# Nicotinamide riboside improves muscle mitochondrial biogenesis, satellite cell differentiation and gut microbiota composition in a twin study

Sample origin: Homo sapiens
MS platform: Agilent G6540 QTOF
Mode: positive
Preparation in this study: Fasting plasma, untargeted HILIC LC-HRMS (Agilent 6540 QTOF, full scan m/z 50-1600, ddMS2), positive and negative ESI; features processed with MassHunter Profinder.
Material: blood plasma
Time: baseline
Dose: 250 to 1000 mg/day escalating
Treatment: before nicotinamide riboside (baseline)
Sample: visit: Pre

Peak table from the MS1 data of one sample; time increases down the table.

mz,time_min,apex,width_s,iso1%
142.098,0.83,5.5e2,5,-
159.157,0.83,4.2e2,4,-
703.542,0.83,4.0e2,2,-
682.365,0.84,1.7e3,5,52
395.357,0.84,1.3e3,20,-
243.135,0.84,1.1e3,18,-
195.148,0.84,9.0e2,11,-
262.252,0.84,5.2e2,14,-
350.327,0.85,2.3e3,20,-
288.290,0.85,2.1e3,10,-
399.359,0.85,1.1e3,2,-
239.149,0.85,9.9e2,27,-
218.078,0.85,6.9e2,18,-
322.285,0.85,6.5e2,10,-
533.444,0.85,5.5e2,9,-
157.170,0.85,5.0e2,5,-
111.091,0.85,4.5e2,11,-
230.177,0.85,4.5e2,12,-
512.415,0.86,2.1e3,155,-
444.367,0.86,1.4e3,5,-
199.127,0.86,9.1e2,10,-
412.196,0.86,7.9e2,3,-
157.135,0.86,6.3e2,8,-
364.141,0.86,6.0e2,7,-
172.099,0.86,5.9e2,5,-
458.345,0.86,5.8e2,4,-
672.524,0.86,5.2e2,13,-
198.159,0.86,4.3e2,7,-
256.265,0.86,3.9e2,8,-
601.266,0.87,2.1e3,6,46
175.053,0.87,1.2e3,2,-
162.128,0.87,8.1e2,12,-
385.349,0.87,7.5e2,9,-
242.222,0.87,7.1e2,13,-
180.138,0.87,6.3e2,5,-
257.223,0.87,6.0e2,15,-
223.216,0.87,5.1e2,12,-
1358.826,0.87,4.4e2,3,-
442.352,0.88,2.1e3,4,-
227.175,0.88,1.5e3,13,-
299.139,0.88,8.3e2,8,-
378.325,0.88,7.0e2,13,-
206.191,0.88,5.1e2,11,-
209.093,0.88,4.9e2,3,-
516.418,0.88,4.8e2,15,-
396.355,0.88,4.7e2,5,-
435.235,0.89,2.2e3,6,22
141.111,0.89,1.0e3,7,-
440.383,0.89,6.6e2,7,-
428.381,0.89,5.3e2,8,-
805.621,0.90,2.0e3,6,-
391.285,0.90,8.7e2,10,-
247.108,0.90,8.3e2,4,-
755.361,0.90,7.9e2,5,-
203.064,0.90,7.5e2,16,-
835.663,0.90,6.5e2,5,-
149.023,0.90,4.6e2,4,-
448.306,0.91,2.0e3,3,27
129.102,0.91,1.7e3,4,-
134.080,0.91,1.6e3,2,-
738.352,0.91,1.6e3,4,-
151.061,0.91,1.5e3,4,-
584.473,0.91,1.1e3,52,-
833.649,0.91,8.1e2,7,-
803.607,0.91,8.0e2,6,79
157.138,0.91,6.9e2,5,-
849.622,0.91,6.7e2,4,-
456.333,0.91,5.7e2,3,-
166.122,0.91,4.7e2,7,-
453.344,0.93,1.8e3,3,-
779.606,0.93,1.4e3,5,-
336.320,0.93,1.3e3,36,-
182.985,0.93,8.3e2,7,-
156.113,0.93,8.0e2,17,-
628.494,0.93,7.5e2,4,-
214.181,0.93,6.8e2,16,-
141.958,0.93,6.6e2,9,-
827.684,0.93,5.8e2,3,-
825.685,0.93,5.6e2,7,-
280.239,0.93,4.6e2,2,-
747.573,0.93,4.5e2,10,-
321.219,0.93,4.3e2,3,-
115.094,0.93,4.0e2,5,-
466.247,0.94,2.0e3,4,35
771.634,0.94,2.0e3,4,-
781.620,0.94,1.9e3,6,-
244.191,0.94,1.6e3,16,-
923.013,0.94,1.4e3,18,-
182.082,0.94,1.3e3,4,-
337.143,0.94,1.1e3,9,-
301.119,0.94,8.3e2,16,-
226.183,0.94,8.2e2,7,-
773.649,0.94,7.1e2,7,-
155.118,0.94,6.7e2,12,-
665.459,0.94,5.3e2,19,-
142.095,0.94,5.2e2,7,-
308.294,0.95,1.6e3,18,-
669.347,0.95,1.2e3,4,-
340.352,0.95,6.9e2,18,-
168.124,0.95,6.5e2,5,-
306.278,0.95,4.7e2,6,-
354.334,0.95,4.1e2,4,-
412.305,0.96,2.2e3,3,25
677.560,0.96,1.9e3,5,46
490.228,0.96,1.6e3,3,-
745.616,0.96,1.4e3,7,-
226.181,0.96,1.1e3,16,-
451.164,0.96,8.6e2,4,-
132.048,0.96,8.6e2,3,-
122.080,0.96,7.2e2,10,-
153.138,0.96,5.3e2,6,-
743.604,0.97,2.0e3,4,-
212.145,0.97,1.1e3,5,-
753.588,0.97,1.1e3,6,70
710.205,0.97,6.5e2,14,-
358.093,0.97,6.1e2,13,-
141.103,0.97,5.1e2,7,-
193.143,0.97,5.1e2,11,-
210.160,0.97,5.0e2,9,-
337.326,0.97,4.0e2,5,-
274.184,0.98,2.2e3,2,-
202.180,0.98,2.2e3,4,-
330.228,0.98,1.7e3,3,-
212.143,0.98,1.7e3,8,-
384.347,0.98,1.7e3,17,-
157.134,0.98,1.2e3,3,-
312.156,0.98,9.0e2,9,-
172.956,0.98,5.6e2,13,-
585.479,0.98,4.8e2,10,-
171.149,0.98,4.7e2,22,-
139.050,0.98,4.6e2,6,-
751.572,0.99,1.4e3,4,63
346.132,0.99,7.0e2,3,-
338.146,0.99,6.6e2,5,-
266.106,0.99,5.0e2,3,-
744.594,1.00,1.2e3,4,-
331.237,1.00,9.3e2,2,-
565.564,1.00,9.2e2,9,-
309.295,1.00,5.8e2,4,-
206.190,1.00,4.7e2,6,-
790.582,1.00,4.2e2,4,-
169.133,1.00,4.1e2,5,-
145.076,1.00,3.9e2,5,-
144.138,1.01,1.7e3,3,-
240.233,1.01,1.0e3,2,-
828.440,1.01,9.3e2,7,53
746.611,1.01,7.8e2,5,-
185.167,1.01,5.6e2,8,-
200.164,1.01,5.5e2,4,-
819.484,1.01,4.5e2,4,-
170.128,1.01,4.0e2,7,-
713.558,1.01,4.0e2,4,-
723.540,1.02,1.5e3,4,-
100.112,1.02,1.0e3,5,-
1432.153,1.02,8.9e2,4,79
1430.134,1.02,6.4e2,2,84
795.470,1.02,4.7e2,5,-
1409.146,1.02,3.9e2,4,-
1404.126,1.03,2.0e3,5,83
739.514,1.03,1.2e3,7,44
308.185,1.03,9.3e2,4,-
1402.107,1.03,6.8e2,5,77
692.568,1.03,5.8e2,7,-
730.532,1.04,1.1e3,4,-
219.989,1.04,6.6e2,3,-
1461.127,1.04,5.8e2,4,66
590.449,1.04,5.5e2,6,-
1485.136,1.04,4.7e2,3,60
102.066,1.05,1.1e3,4,-
793.467,1.05,9.5e2,7,58
802.489,1.05,8.3e2,5,-
125.000,1.05,7.4e2,9,-
212.169,1.05,5.6e2,5,-
1392.122,1.05,5.0e2,4,86
699.544,1.06,1.5e3,6,55
1378.107,1.06,1.2e3,4,-
792.458,1.06,1.0e3,5,-
779.535,1.06,8.6e2,4,-
1376.095,1.06,6.6e2,4,118
708.494,1.06,6.2e2,14,-
242.222,1.06,5.7e2,20,-
729.527,1.06,5.4e2,4,-
356.192,1.06,5.1e2,4,-
394.207,1.06,4.6e2,5,-
731.037,1.06,4.5e2,6,-
1380.112,1.06,4.4e2,3,-
753.523,1.06,4.3e2,3,-
398.373,1.07,8.5e2,9,-
513.817,1.07,8.0e2,10,-
127.087,1.07,6.9e2,6,-
724.546,1.07,6.7e2,7,-
573.850,1.07,6.7e2,8,-
790.446,1.07,5.1e2,5,-
830.434,1.07,4.7e2,9,-
829.681,1.07,4.1e2,7,-
687.543,1.08,2.0e3,6,52
288.290,1.08,1.9e3,27,-
132.102,1.08,1.8e3,17,-
288.217,1.08,1.6e3,2,-
226.159,1.08,1.4e3,43,-
